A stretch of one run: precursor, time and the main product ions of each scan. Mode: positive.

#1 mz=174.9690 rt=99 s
mass_to_charge 116.9448, intensity 1874
mass_to_charge 125.0005, intensity 9267
mass_to_charge 147.0407, intensity 7604
mass_to_charge 152.9936, intensity 8019
mass_to_charge 156.9605, intensity 6980
mass_to_charge 157.0008, intensity 9999
mass_to_charge 158.0038, intensity 4478
mass_to_charge 159.0734, intensity 6872

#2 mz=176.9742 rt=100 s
mass_to_charge 108.9990, intensity 9999
mass_to_charge 113.9669, intensity 6144
mass_to_charge 131.9737, intensity 5080
mass_to_charge 134.9974, intensity 5573
mass_to_charge 158.0083, intensity 8196
mass_to_charge 159.9652, intensity 6475
mass_to_charge 160.8110, intensity 1393

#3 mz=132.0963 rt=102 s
mass_to_charge 131.9758, intensity 4421
mass_to_charge 132.0672, intensity 2578
mass_to_charge 132.1022, intensity 9999
mass_to_charge 132.1541, intensity 544

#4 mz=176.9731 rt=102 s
mass_to_charge 89.9401, intensity 4236
mass_to_charge 98.9770, intensity 6527
mass_to_charge 132.0379, intensity 4236
mass_to_charge 151.9871, intensity 6804
mass_to_charge 153.0169, intensity 4723
mass_to_charge 158.0002, intensity 8959
mass_to_charge 159.9717, intensity 9999
mass_to_charge 174.9841, intensity 4583

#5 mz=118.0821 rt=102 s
mass_to_charge 116.9307, intensity 1283
mass_to_charge 117.0729, intensity 1300
mass_to_charge 118.0350, intensity 2084
mass_to_charge 118.0875, intensity 9999
mass_to_charge 118.1200, intensity 2300

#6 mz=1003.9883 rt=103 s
mass_to_charge 706.7458, intensity 1036
mass_to_charge 845.9321, intensity 1127
mass_to_charge 850.6240, intensity 1182
mass_to_charge 855.8869, intensity 1018
mass_to_charge 916.6083, intensity 1000
mass_to_charge 943.9978, intensity 9999
mass_to_charge 944.0752, intensity 1691
mass_to_charge 944.9993, intensity 2563
mass_to_charge 945.9807, intensity 1018
mass_to_charge 947.2571, intensity 1236

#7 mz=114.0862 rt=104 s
mass_to_charge 104.0419, intensity 463
mass_to_charge 114.0902, intensity 9999

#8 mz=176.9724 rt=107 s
mass_to_charge 89.9405, intensity 9999
mass_to_charge 125.0013, intensity 5000
mass_to_charge 140.9586, intensity 7824
mass_to_charge 148.9721, intensity 7715
mass_to_charge 152.9984, intensity 8147
mass_to_charge 157.9820, intensity 6951
mass_to_charge 158.0059, intensity 5759
mass_to_charge 159.9673, intensity 9016
mass_to_charge 170.9632, intensity 5541

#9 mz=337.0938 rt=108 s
mass_to_charge 212.8750, intensity 2000
mass_to_charge 224.8856, intensity 8107
mass_to_charge 247.9598, intensity 8553
mass_to_charge 264.8682, intensity 9439
mass_to_charge 269.9281, intensity 9999
mass_to_charge 275.0970, intensity 6443
mass_to_charge 290.9249, intensity 7106
mass_to_charge 292.9810, intensity 3776
mass_to_charge 316.9463, intensity 9776
mass_to_charge 330.9131, intensity 9553

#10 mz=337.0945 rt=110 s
mass_to_charge 150.9885, intensity 2638
mass_to_charge 179.0047, intensity 3828
mass_to_charge 223.0596, intensity 2765
mass_to_charge 281.1273, intensity 2213
mass_to_charge 284.9682, intensity 2553
mass_to_charge 291.0735, intensity 2170
mass_to_charge 291.8940, intensity 3828
mass_to_charge 310.8599, intensity 2595
mass_to_charge 312.9424, intensity 2978
mass_to_charge 335.1695, intensity 9999

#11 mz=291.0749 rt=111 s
mass_to_charge 123.0417, intensity 8886
mass_to_charge 139.0373, intensity 9999
mass_to_charge 140.0366, intensity 2495
mass_to_charge 147.0401, intensity 1691
mass_to_charge 165.0617, intensity 2639
mass_to_charge 189.0526, intensity 2370
mass_to_charge 207.0663, intensity 1711
mass_to_charge 208.0696, intensity 1938
mass_to_charge 264.9092, intensity 2082
mass_to_charge 273.0726, intensity 1588

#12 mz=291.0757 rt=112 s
mass_to_charge 119.0500, intensity 1269
mass_to_charge 123.0425, intensity 5756
mass_to_charge 139.0387, intensity 9999
mass_to_charge 140.0398, intensity 2539
mass_to_charge 161.0580, intensity 919
mass_to_charge 165.0623, intensity 2455
mass_to_charge 166.0568, intensity 1693
mass_to_charge 208.0795, intensity 980
mass_to_charge 227.9613, intensity 992
mass_to_charge 248.9315, intensity 1124

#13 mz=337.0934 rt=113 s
mass_to_charge 167.9259, intensity 4663
mass_to_charge 202.8798, intensity 3546
mass_to_charge 217.1413, intensity 3007
mass_to_charge 242.0094, intensity 1892
mass_to_charge 275.0671, intensity 2466
mass_to_charge 308.9178, intensity 4695
mass_to_charge 309.8841, intensity 1757
mass_to_charge 332.8573, intensity 2264
mass_to_charge 335.1678, intensity 9999
mass_to_charge 335.2610, intensity 2229

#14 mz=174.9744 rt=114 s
mass_to_charge 89.0235, intensity 9999
mass_to_charge 115.0339, intensity 8003
mass_to_charge 132.1025, intensity 8003
mass_to_charge 143.1614, intensity 2117
mass_to_charge 150.0521, intensity 8706
mass_to_charge 152.9957, intensity 7530
mass_to_charge 156.9683, intensity 3765

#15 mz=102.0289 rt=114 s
mass_to_charge 84.9573, intensity 2817
mass_to_charge 84.9858, intensity 967
mass_to_charge 88.0222, intensity 9999
mass_to_charge 97.0266, intensity 1299

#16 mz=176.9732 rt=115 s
mass_to_charge 111.9589, intensity 6387
mass_to_charge 140.9558, intensity 7403
mass_to_charge 144.0409, intensity 9999
mass_to_charge 150.0426, intensity 6387
mass_to_charge 157.9733, intensity 6295
mass_to_charge 158.9667, intensity 8703
mass_to_charge 174.9853, intensity 7775

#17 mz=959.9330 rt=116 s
mass_to_charge 321.9442, intensity 4965
mass_to_charge 339.9793, intensity 4514
mass_to_charge 451.4904, intensity 6837
mass_to_charge 620.7390, intensity 4837
mass_to_charge 657.8643, intensity 6255
mass_to_charge 714.9503, intensity 3290
mass_to_charge 715.9697, intensity 2837
mass_to_charge 725.2860, intensity 4902
mass_to_charge 940.9958, intensity 4643
mass_to_charge 957.9790, intensity 9999

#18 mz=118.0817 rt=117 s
mass_to_charge 77.8895, intensity 299
mass_to_charge 97.0166, intensity 2026
mass_to_charge 97.1708, intensity 1063
mass_to_charge 118.0849, intensity 9999

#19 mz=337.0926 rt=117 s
mass_to_charge 127.0421, intensity 1165
mass_to_charge 219.1662, intensity 825
mass_to_charge 243.8798, intensity 1371
mass_to_charge 247.0919, intensity 1056
mass_to_charge 259.0846, intensity 850
mass_to_charge 282.8932, intensity 668
mass_to_charge 290.9070, intensity 691
mass_to_charge 314.1319, intensity 728
mass_to_charge 335.1668, intensity 9999
mass_to_charge 335.2334, intensity 728

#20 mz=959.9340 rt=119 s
mass_to_charge 336.9618, intensity 7630
mass_to_charge 424.1239, intensity 4295
mass_to_charge 445.1208, intensity 8855
mass_to_charge 634.7032, intensity 5000
mass_to_charge 666.9179, intensity 6400
mass_to_charge 677.9813, intensity 5700
mass_to_charge 787.0096, intensity 6665
mass_to_charge 844.9579, intensity 4470
mass_to_charge 885.1069, intensity 9999
mass_to_charge 957.9770, intensity 6225

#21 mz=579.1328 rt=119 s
mass_to_charge 163.0376, intensity 6015
mass_to_charge 230.0566, intensity 4157
mass_to_charge 247.0606, intensity 3547
mass_to_charge 275.0518, intensity 9999
mass_to_charge 287.0533, intensity 4448
mass_to_charge 289.0753, intensity 5234
mass_to_charge 400.9549, intensity 3576
mass_to_charge 409.0891, intensity 8837
mass_to_charge 427.0986, intensity 4331
mass_to_charge 531.0754, intensity 3459

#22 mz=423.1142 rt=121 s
mass_to_charge 95.0549, intensity 812
mass_to_charge 123.0444, intensity 1854
mass_to_charge 134.9670, intensity 1027
mass_to_charge 139.0386, intensity 3340
mass_to_charge 165.0570, intensity 1716
mass_to_charge 286.9953, intensity 897
mass_to_charge 291.0841, intensity 9999
mass_to_charge 292.0888, intensity 1701
mass_to_charge 294.0791, intensity 682
mass_to_charge 306.9281, intensity 713

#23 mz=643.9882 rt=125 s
mass_to_charge 137.0573, intensity 6777
mass_to_charge 277.0468, intensity 9999
mass_to_charge 431.4273, intensity 6777
mass_to_charge 433.6508, intensity 9914
mass_to_charge 441.8365, intensity 9914
mass_to_charge 468.3357, intensity 7116
mass_to_charge 484.1748, intensity 7629
mass_to_charge 529.7563, intensity 6862
mass_to_charge 539.2251, intensity 6777
mass_to_charge 581.9214, intensity 7714

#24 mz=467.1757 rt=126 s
mass_to_charge 195.0148, intensity 6880
mass_to_charge 246.9883, intensity 7614
mass_to_charge 249.8816, intensity 6150
mass_to_charge 288.1189, intensity 8902
mass_to_charge 309.1400, intensity 9999
mass_to_charge 332.8707, intensity 8260
mass_to_charge 334.8992, intensity 8535
mass_to_charge 368.8716, intensity 7526
mass_to_charge 388.8942, intensity 8442
mass_to_charge 433.8422, intensity 6698

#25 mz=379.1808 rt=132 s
mass_to_charge 199.1317, intensity 4264
mass_to_charge 284.8591, intensity 1253
mass_to_charge 313.2017, intensity 855
mass_to_charge 318.2264, intensity 9999
mass_to_charge 335.1757, intensity 891
mass_to_charge 336.0912, intensity 904
mass_to_charge 336.9107, intensity 1132
mass_to_charge 338.9082, intensity 951
mass_to_charge 347.3826, intensity 940
mass_to_charge 370.0606, intensity 1385

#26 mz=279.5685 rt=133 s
mass_to_charge 169.9440, intensity 1693
mass_to_charge 180.0367, intensity 2142
mass_to_charge 185.0804, intensity 7748
mass_to_charge 207.0140, intensity 1723
mass_to_charge 211.0513, intensity 3554
mass_to_charge 223.0513, intensity 3632
mass_to_charge 251.0933, intensity 1739
mass_to_charge 259.0618, intensity 3244
mass_to_charge 268.0682, intensity 9999
mass_to_charge 277.0794, intensity 3913

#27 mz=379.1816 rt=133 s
mass_to_charge 199.1332, intensity 4381
mass_to_charge 256.8765, intensity 716
mass_to_charge 287.0857, intensity 1222
mass_to_charge 305.8759, intensity 400
mass_to_charge 318.2324, intensity 9999
mass_to_charge 319.2252, intensity 4464
mass_to_charge 335.2502, intensity 1411
mass_to_charge 355.1889, intensity 1305
mass_to_charge 356.9901, intensity 1222
mass_to_charge 376.8628, intensity 2211

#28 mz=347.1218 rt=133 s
mass_to_charge 151.1068, intensity 696
mass_to_charge 153.0558, intensity 1806
mass_to_charge 185.0811, intensity 9999
mass_to_charge 186.0790, intensity 950
mass_to_charge 226.9002, intensity 1213
mass_to_charge 255.0143, intensity 846
mass_to_charge 295.9214, intensity 987
mass_to_charge 314.8846, intensity 809
mass_to_charge 324.0669, intensity 828
mass_to_charge 345.1413, intensity 940

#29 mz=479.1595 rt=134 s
mass_to_charge 115.0468, intensity 3000
mass_to_charge 185.0719, intensity 2710
mass_to_charge 194.0591, intensity 2800
mass_to_charge 197.0892, intensity 3110
mass_to_charge 209.0784, intensity 9999
mass_to_charge 227.0952, intensity 7045
mass_to_charge 263.0934, intensity 4755
mass_to_charge 281.0994, intensity 6157
mass_to_charge 282.1149, intensity 2534
mass_to_charge 317.1248, intensity 3379

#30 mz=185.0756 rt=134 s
mass_to_charge 125.9921, intensity 1360
mass_to_charge 133.9752, intensity 1173
mass_to_charge 143.1040, intensity 1863
mass_to_charge 143.9823, intensity 2253
mass_to_charge 144.0038, intensity 1340
mass_to_charge 168.0361, intensity 1322
mass_to_charge 185.0786, intensity 9999

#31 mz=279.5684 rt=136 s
mass_to_charge 110.9747, intensity 1628
mass_to_charge 185.0815, intensity 6132
mass_to_charge 187.0179, intensity 2020
mass_to_charge 199.0455, intensity 1468
mass_to_charge 232.0563, intensity 1496
mass_to_charge 259.0622, intensity 9999
mass_to_charge 259.1435, intensity 1730
mass_to_charge 259.2065, intensity 1599
mass_to_charge 268.0699, intensity 6000
mass_to_charge 277.0731, intensity 4375

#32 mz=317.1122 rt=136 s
mass_to_charge 194.0562, intensity 4455
mass_to_charge 197.0792, intensity 5458
mass_to_charge 209.0784, intensity 9999
mass_to_charge 219.1185, intensity 1550
mass_to_charge 227.0938, intensity 4326
mass_to_charge 228.0952, intensity 1700
mass_to_charge 235.0964, intensity 1582
mass_to_charge 263.0842, intensity 2927
mass_to_charge 281.1018, intensity 2959
mass_to_charge 282.0995, intensity 2044

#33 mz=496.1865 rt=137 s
mass_to_charge 185.0794, intensity 9999
mass_to_charge 209.0783, intensity 936
mass_to_charge 227.0921, intensity 2167
mass_to_charge 259.0649, intensity 2293
mass_to_charge 275.0934, intensity 809
mass_to_charge 281.0979, intensity 2634
mass_to_charge 297.0455, intensity 1095
mass_to_charge 329.1493, intensity 1103
mass_to_charge 347.1305, intensity 1833
mass_to_charge 352.0742, intensity 928

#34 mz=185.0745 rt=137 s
mass_to_charge 84.9599, intensity 3200
mass_to_charge 106.9578, intensity 600
mass_to_charge 126.0586, intensity 7650
mass_to_charge 143.9924, intensity 2601
mass_to_charge 152.0847, intensity 5603
mass_to_charge 154.0646, intensity 9999
mass_to_charge 160.9693, intensity 4202
mass_to_charge 162.0065, intensity 8904
mass_to_charge 166.9818, intensity 3400
mass_to_charge 174.9826, intensity 6499

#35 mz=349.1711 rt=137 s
mass_to_charge 153.0516, intensity 2590
mass_to_charge 170.0573, intensity 1158
mass_to_charge 185.0814, intensity 9999
mass_to_charge 186.0822, intensity 3242
mass_to_charge 188.0234, intensity 1549
mass_to_charge 211.0747, intensity 1085
mass_to_charge 222.8786, intensity 1317
mass_to_charge 262.0868, intensity 1259
mass_to_charge 285.3559, intensity 1896
mass_to_charge 320.8916, intensity 984

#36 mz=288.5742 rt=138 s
mass_to_charge 90.9745, intensity 5205
mass_to_charge 123.0438, intensity 4235
mass_to_charge 151.0423, intensity 5507
mass_to_charge 170.0590, intensity 7602
mass_to_charge 197.0112, intensity 4541
mass_to_charge 226.0754, intensity 4897
mass_to_charge 231.1275, intensity 9999
mass_to_charge 242.0814, intensity 4438
mass_to_charge 251.9093, intensity 4541
mass_to_charge 266.9700, intensity 4387

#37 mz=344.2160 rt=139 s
mass_to_charge 133.0844, intensity 1213
mass_to_charge 177.1115, intensity 1412
mass_to_charge 221.1384, intensity 666
mass_to_charge 222.1415, intensity 533
mass_to_charge 278.9189, intensity 506
mass_to_charge 286.8592, intensity 646
mass_to_charge 291.1928, intensity 573
mass_to_charge 309.8996, intensity 513
mass_to_charge 327.1997, intensity 9999
mass_to_charge 328.2074, intensity 2058

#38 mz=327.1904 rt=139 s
mass_to_charge 89.0572, intensity 4026
mass_to_charge 133.0851, intensity 3753
mass_to_charge 169.1245, intensity 3710
mass_to_charge 177.1084, intensity 9999
mass_to_charge 188.9342, intensity 3619
mass_to_charge 215.0629, intensity 3664
mass_to_charge 216.9930, intensity 1131
mass_to_charge 227.0885, intensity 3030
mass_to_charge 235.0607, intensity 4251
mass_to_charge 325.2724, intensity 3076

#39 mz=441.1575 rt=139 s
mass_to_charge 96.0611, intensity 6211
mass_to_charge 203.0524, intensity 4348
mass_to_charge 229.0258, intensity 5525
mass_to_charge 229.0830, intensity 6458
mass_to_charge 382.0173, intensity 6458
mass_to_charge 386.8958, intensity 4719
mass_to_charge 398.1158, intensity 7200
mass_to_charge 402.0053, intensity 5030
mass_to_charge 433.0477, intensity 7267
mass_to_charge 439.1907, intensity 9999

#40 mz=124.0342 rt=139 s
mass_to_charge 88.9717, intensity 2086
mass_to_charge 107.9351, intensity 2114
mass_to_charge 109.0396, intensity 2546
mass_to_charge 124.0370, intensity 9999

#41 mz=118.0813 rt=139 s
mass_to_charge 101.0227, intensity 1166
mass_to_charge 118.0843, intensity 9999

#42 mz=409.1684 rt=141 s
mass_to_charge 95.0819, intensity 6562
mass_to_charge 157.0599, intensity 6173
mass_to_charge 276.8469, intensity 7808
mass_to_charge 305.8411, intensity 9999
mass_to_charge 337.8762, intensity 7730
mass_to_charge 346.2763, intensity 5934
mass_to_charge 351.2131, intensity 7341
mass_to_charge 371.8795, intensity 9688
mass_to_charge 390.4800, intensity 7652
mass_to_charge 392.1786, intensity 6796

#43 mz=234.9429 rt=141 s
mass_to_charge 124.0839, intensity 3124
mass_to_charge 140.8984, intensity 2250
mass_to_charge 158.9933, intensity 6123
mass_to_charge 174.1001, intensity 1375
mass_to_charge 191.1050, intensity 8247
mass_to_charge 222.0847, intensity 9999
mass_to_charge 226.0623, intensity 2250

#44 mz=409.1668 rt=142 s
mass_to_charge 208.1097, intensity 5957
mass_to_charge 231.0305, intensity 5318
mass_to_charge 232.9295, intensity 9999
mass_to_charge 305.2509, intensity 4253
mass_to_charge 319.9350, intensity 8653
mass_to_charge 322.1060, intensity 4397
mass_to_charge 359.8834, intensity 5033
mass_to_charge 381.8461, intensity 6952
mass_to_charge 382.9068, intensity 7160
mass_to_charge 406.9131, intensity 5177

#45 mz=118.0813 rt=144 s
mass_to_charge 115.5054, intensity 9999

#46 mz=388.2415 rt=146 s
mass_to_charge 89.0573, intensity 766
mass_to_charge 95.0831, intensity 794
mass_to_charge 189.1249, intensity 1040
mass_to_charge 207.1389, intensity 1728
mass_to_charge 323.2185, intensity 801
mass_to_charge 327.1474, intensity 716
mass_to_charge 351.1548, intensity 794
mass_to_charge 357.1322, intensity 745
mass_to_charge 371.2252, intensity 9999
mass_to_charge 372.2342, intensity 1194

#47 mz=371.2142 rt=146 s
mass_to_charge 133.0863, intensity 9999
mass_to_charge 177.1083, intensity 6061
mass_to_charge 178.1122, intensity 5258
mass_to_charge 181.0500, intensity 6423
mass_to_charge 199.0827, intensity 5621
mass_to_charge 286.1731, intensity 8032
mass_to_charge 303.1835, intensity 5694
mass_to_charge 342.2453, intensity 6061
mass_to_charge 354.2440, intensity 6281
mass_to_charge 358.9525, intensity 5987

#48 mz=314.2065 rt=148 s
mass_to_charge 103.0745, intensity 1463
mass_to_charge 133.0881, intensity 654
mass_to_charge 149.0592, intensity 532
mass_to_charge 215.1464, intensity 492
mass_to_charge 255.0425, intensity 590
mass_to_charge 268.0005, intensity 527
mass_to_charge 297.1917, intensity 9999
mass_to_charge 298.1909, intensity 2158
mass_to_charge 302.9073, intensity 475
mass_to_charge 312.2467, intensity 538

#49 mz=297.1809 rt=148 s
mass_to_charge 101.0582, intensity 2920
mass_to_charge 103.0752, intensity 9999
mass_to_charge 147.1027, intensity 3596
mass_to_charge 153.0886, intensity 2639
mass_to_charge 203.9393, intensity 2612
mass_to_charge 216.9741, intensity 3285
mass_to_charge 231.8747, intensity 2780
mass_to_charge 250.9428, intensity 2555
mass_to_charge 283.7931, intensity 2920
mass_to_charge 289.0832, intensity 2639

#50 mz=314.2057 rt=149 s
mass_to_charge 89.0580, intensity 1136
mass_to_charge 103.0752, intensity 1782
mass_to_charge 147.1061, intensity 1656
mass_to_charge 228.0469, intensity 1467
mass_to_charge 241.0960, intensity 1499
mass_to_charge 253.1624, intensity 1056
mass_to_charge 269.1393, intensity 1467
mass_to_charge 295.1004, intensity 1467
mass_to_charge 297.0287, intensity 1388
mass_to_charge 297.1897, intensity 9999

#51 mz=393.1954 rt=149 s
mass_to_charge 181.0510, intensity 6440
mass_to_charge 184.0532, intensity 7119
mass_to_charge 202.9535, intensity 6155
mass_to_charge 214.9129, intensity 4123
mass_to_charge 263.0489, intensity 5763
mass_to_charge 318.8911, intensity 9999
mass_to_charge 322.7581, intensity 4462
mass_to_charge 327.0684, intensity 4407
mass_to_charge 332.2555, intensity 5931
mass_to_charge 370.1852, intensity 3954

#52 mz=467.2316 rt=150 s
mass_to_charge 191.1431, intensity 7265
mass_to_charge 239.1158, intensity 7863
mass_to_charge 281.8883, intensity 9999
mass_to_charge 351.3813, intensity 8374
mass_to_charge 384.6954, intensity 9830
mass_to_charge 385.8785, intensity 8717
mass_to_charge 392.8289, intensity 7434
mass_to_charge 402.3047, intensity 7776
mass_to_charge 420.4115, intensity 8206
mass_to_charge 446.8786, intensity 9830

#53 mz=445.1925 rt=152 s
mass_to_charge 123.1171, intensity 2010
mass_to_charge 172.1064, intensity 2063
mass_to_charge 183.1183, intensity 3193
mass_to_charge 230.9896, intensity 1852
mass_to_charge 247.1294, intensity 3332
mass_to_charge 248.8935, intensity 2116
mass_to_charge 265.1452, intensity 9999
mass_to_charge 266.1511, intensity 1958
mass_to_charge 415.0075, intensity 2134
mass_to_charge 441.9786, intensity 1835

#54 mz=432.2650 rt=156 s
mass_to_charge 163.0411, intensity 2807
mass_to_charge 173.0273, intensity 1699
mass_to_charge 213.1053, intensity 2315
mass_to_charge 235.9807, intensity 3474
mass_to_charge 337.0119, intensity 1970
mass_to_charge 371.8811, intensity 1576
mass_to_charge 372.0572, intensity 2118
mass_to_charge 412.4745, intensity 1774
mass_to_charge 415.2515, intensity 9999
mass_to_charge 416.2403, intensity 3054

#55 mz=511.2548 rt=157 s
mass_to_charge 187.1295, intensity 5463
mass_to_charge 199.0676, intensity 6442
mass_to_charge 227.9259, intensity 7487
mass_to_charge 344.0875, intensity 5525
mass_to_charge 389.0267, intensity 6196
mass_to_charge 433.4654, intensity 6934
mass_to_charge 435.8506, intensity 9999
mass_to_charge 472.0638, intensity 5827
mass_to_charge 507.4875, intensity 7852
mass_to_charge 508.0031, intensity 7852

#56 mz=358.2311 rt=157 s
mass_to_charge 103.0745, intensity 2341
mass_to_charge 133.0875, intensity 618
mass_to_charge 133.1236, intensity 367
mass_to_charge 147.1019, intensity 924
mass_to_charge 177.1122, intensity 477
mass_to_charge 283.1695, intensity 407
mass_to_charge 297.1880, intensity 633
mass_to_charge 341.2163, intensity 9999
mass_to_charge 341.3530, intensity 337
mass_to_charge 342.2184, intensity 881

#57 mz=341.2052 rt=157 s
mass_to_charge 89.0576, intensity 2348
mass_to_charge 103.0772, intensity 6415
mass_to_charge 133.0847, intensity 9999
mass_to_charge 147.1027, intensity 1660
mass_to_charge 161.1158, intensity 1721
mass_to_charge 177.1101, intensity 3481
mass_to_charge 223.9366, intensity 2207
mass_to_charge 257.0481, intensity 1761
mass_to_charge 325.2054, intensity 1660
mass_to_charge 341.2100, intensity 9350

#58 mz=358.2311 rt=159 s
mass_to_charge 103.0725, intensity 2876
mass_to_charge 133.0825, intensity 1578
mass_to_charge 147.1008, intensity 2627
mass_to_charge 161.0922, intensity 976
mass_to_charge 299.9630, intensity 965
mass_to_charge 310.9326, intensity 1017
mass_to_charge 330.9173, intensity 1048
mass_to_charge 341.2162, intensity 9999
mass_to_charge 341.3012, intensity 965
mass_to_charge 354.8675, intensity 1028

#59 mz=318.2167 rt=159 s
mass_to_charge 98.9725, intensity 959
mass_to_charge 120.1024, intensity 970
mass_to_charge 129.0730, intensity 895
mass_to_charge 193.9458, intensity 1175
mass_to_charge 199.1305, intensity 9999
mass_to_charge 201.1503, intensity 1918
mass_to_charge 261.9634, intensity 1315
mass_to_charge 299.1449, intensity 1153
mass_to_charge 299.9032, intensity 884
mass_to_charge 316.2101, intensity 970

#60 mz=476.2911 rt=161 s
mass_to_charge 89.0574, intensity 500
mass_to_charge 133.0845, intensity 1389
mass_to_charge 177.1135, intensity 1954
mass_to_charge 216.1259, intensity 473
mass_to_charge 221.1370, intensity 438
mass_to_charge 265.1729, intensity 565
mass_to_charge 446.0938, intensity 446
mass_to_charge 459.2792, intensity 9999
mass_to_charge 460.2845, intensity 1193
mass_to_charge 474.2333, intensity 1670

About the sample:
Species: Homo sapiens
MS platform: maXis
Preparation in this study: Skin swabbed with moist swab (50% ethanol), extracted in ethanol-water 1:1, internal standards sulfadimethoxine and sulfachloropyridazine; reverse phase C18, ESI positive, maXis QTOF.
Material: facial skin swab
Extract: ethanol-water 1:1
Clinical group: healthy
Method: C18 reverse phase, ESI positive, maXis
Data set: Shiseido skin samples
Accession: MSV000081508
